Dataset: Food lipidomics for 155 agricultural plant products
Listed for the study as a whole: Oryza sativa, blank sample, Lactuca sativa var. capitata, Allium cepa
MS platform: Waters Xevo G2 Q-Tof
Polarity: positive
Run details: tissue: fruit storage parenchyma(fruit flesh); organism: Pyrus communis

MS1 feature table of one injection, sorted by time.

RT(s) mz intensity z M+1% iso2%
329 652.595 6.4e2 - - -
329 787.584 4.5e2 - - -
329 690.590 3.2e2 - - -
330 817.658 5.4e2 1 28 -
330 147.923 3.3e2 - - -
330 338.340 3.3e2 - - -
330 392.282 3.0e2 - - -
330 848.651 5.8e2 - - -
330 696.657 5.7e2 - - -
330 679.608 4.7e2 - - -
330 708.607 3.3e2 - - -
330 917.771 2.8e2 - - -
330 450.365 2.5e2 - - -
331 785.586 5.7e2 - - -
331 427.383 4.4e2 - - -
331 864.672 4.2e2 - - -
331 710.446 3.9e2 - - -
331 125.107 3.8e2 - - -
331 713.489 3.7e2 - - -
331 139.125 2.5e2 - - -
331 688.488 8.3e2 - - -
331 697.638 7.0e2 - - -
331 815.647 5.1e2 - - -
331 1033.727 3.7e2 - - -
331 789.630 3.5e2 - - -
331 155.116 3.4e2 - - -
331 190.957 7.6e2 - - -
331 573.499 2.7e2 - - -
331 783.572 7.1e2 - - -
331 759.557 5.3e2 - - -
331 790.628 3.8e2 - - -
331 301.218 3.0e2 - - -
332 427.375 7.0e2 - - -
332 690.512 4.3e2 1 49 -
332 822.582 3.0e2 - - -
332 882.682 2.8e2 - - -
332 171.134 2.8e2 - - -
332 893.542 2.3e2 - - -
332 823.591 3.7e2 - - -
332 199.169 3.2e2 - - -
332 818.663 3.1e2 - - -
332 666.573 2.7e2 - - -
332 762.577 2.5e2 - - -
332 881.692 8.3e2 - - -
332 788.626 6.5e2 - - -
332 788.590 5.3e2 - - -
332 828.641 3.8e2 - - -
332 815.617 3.7e2 - - -
332 789.611 3.4e2 - - -
332 864.703 2.9e2 - - -
332 156.136 2.4e2 - - -
332 158.153 2.3e2 - - -
332 681.623 5.8e2 - - -
332 710.476 4.4e2 - - -
332 337.275 4.1e2 - - -
332 709.622 3.7e2 - - -
332 392.277 3.6e2 - - -
332 693.463 2.3e2 - - -
333 679.594 7.8e2 - - -
333 1033.761 7.6e2 - - -
333 1038.700 5.7e2 1 41 -
333 817.662 3.7e2 - - -
333 761.558 3.2e2 - - -
333 652.583 7.1e2 - - -
333 802.633 6.1e2 - - -
333 139.119 5.2e2 - - -
333 640.574 6.4e2 - - -
333 667.610 3.9e2 - - -
333 708.619 4.8e2 - - -
333 719.453 4.4e2 - - -
333 183.150 4.2e2 - - -
333 341.305 4.1e2 - - -
333 711.484 3.9e2 - - -
333 167.034 2.8e2 - - -
334 652.593 8.1e2 - - -
334 114.092 3.3e2 - - -
334 1037.712 7.8e2 - - -
334 787.589 4.1e2 - - -
334 802.618 6.6e2 - - -
334 603.530 4.8e2 - - -
334 712.482 3.8e2 - - -
334 708.597 3.6e2 - - -
334 671.446 3.3e2 - - -
335 784.577 8.2e2 - - -
335 688.501 6.8e2 - - -
335 621.539 6.2e2 - - -
335 828.658 6.0e2 - - -
335 147.937 4.8e2 - - -
335 155.120 3.3e2 - - -
335 678.563 8.3e2 - - -
335 128.102 7.2e2 - - -
335 801.644 5.7e2 - - -
335 659.497 5.0e2 - - -
335 881.685 4.3e2 - - -
335 715.428 3.5e2 - - -
335 301.211 3.0e2 - - -
335 652.568 4.9e2 - - -
336 665.598 2.5e2 - - -
336 716.517 6.0e2 - - -
336 640.623 5.6e2 - - -
